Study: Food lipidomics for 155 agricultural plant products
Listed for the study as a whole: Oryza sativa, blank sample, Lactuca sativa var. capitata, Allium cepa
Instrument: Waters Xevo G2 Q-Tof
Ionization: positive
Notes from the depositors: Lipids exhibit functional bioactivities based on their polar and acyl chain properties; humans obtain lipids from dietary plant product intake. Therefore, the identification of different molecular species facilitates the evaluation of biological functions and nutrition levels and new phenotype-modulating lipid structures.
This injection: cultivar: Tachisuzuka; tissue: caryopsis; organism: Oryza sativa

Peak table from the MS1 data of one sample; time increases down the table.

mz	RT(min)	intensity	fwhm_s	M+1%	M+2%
227.201	14.35	8.8e2	2	-	-
274.167	14.35	7.5e2	3	-	-
171.134	14.35	8.3e2	2	-	-
115.076	14.35	7.6e2	11	-	-
302.199	14.35	7.4e2	1	-	-
255.195	14.35	6.3e2	3	-	-
197.119	14.36	1.2e3	5	-	-
141.091	14.36	1.0e3	8	-	-
201.112	14.36	8.1e2	2	-	-
279.169	14.36	9.4e2	2	-	-
183.141	14.36	6.1e2	3	-	-
139.051	14.37	1.0e3	9	-	-
260.153	14.38	1.3e3	3	-	-
244.150	14.38	7.4e2	2	-	-
304.171	14.38	6.9e2	5	-	-
269.177	14.38	6.8e2	5	-	-
130.159	14.38	6.0e2	4	-	-
225.197	14.38	6.8e2	3	-	-
184.108	14.39	6.0e2	4	-	-
139.050	14.39	9.4e2	3	-	-
285.175	14.39	7.9e2	2	-	-
181.083	14.39	6.5e2	1	-	-
190.958	14.40	1.2e3	3	-	-
211.099	14.40	7.3e2	4	-	-
195.104	14.40	6.3e2	4	-	-
179.107	14.40	6.0e2	2	-	-
237.147	14.40	1.0e3	5	-	-
139.073	14.40	8.7e2	3	-	-
170.095	14.40	8.4e2	2	-	-
153.093	14.40	8.0e2	9	-	-
111.080	14.40	7.0e2	2	-	-
209.115	14.41	1.3e3	2	-	-
288.178	14.41	1.1e3	6	-	-
253.145	14.41	9.3e2	5	-	-
239.159	14.41	6.9e2	4	-	-
243.124	14.41	8.6e2	4	-	-
271.188	14.41	6.5e2	6	-	-
251.124	14.41	6.3e2	3	-	-
187.095	14.41	6.1e2	2	-	-
271.155	14.41	8.9e2	6	-	-
257.145	14.41	7.4e2	3	-	-
271.149	14.42	7.4e2	4	-	-
311.191	14.42	6.3e2	2	-	-
262.167	14.42	7.5e2	3	-	-
123.078	14.43	9.8e2	3	-	-
134.117	14.43	7.0e2	2	-	-
113.060	14.43	6.4e2	3	-	-
171.149	14.44	9.7e2	5	-	-
255.162	14.44	9.6e2	1	-	-
209.121	14.44	9.5e2	1	-	-
197.118	14.44	8.8e2	3	-	-
157.083	14.44	8.8e2	3	-	-
182.187	14.44	7.7e2	2	-	-
237.162	14.44	7.0e2	1	-	-
269.141	14.44	6.7e2	3	-	-
253.182	14.44	6.1e2	3	-	-
213.115	14.44	1.4e3	9	-	-
149.024	14.44	9.1e2	9	-	-
267.157	14.44	9.1e2	2	-	-
243.120	14.44	6.3e2	2	-	-
213.142	14.45	6.6e2	2	-	-
256.152	14.46	7.8e2	2	-	-
269.137	14.46	7.2e2	2	-	-
129.106	14.46	6.6e2	2	-	-
125.098	14.46	6.6e2	3	-	-
267.163	14.46	6.3e2	2	-	-
255.122	14.47	7.7e2	5	-	-
194.115	14.47	7.3e2	2	-	-
198.104	14.47	7.1e2	2	-	-
244.154	14.48	9.3e2	2	-	-
253.177	14.48	6.2e2	2	-	-
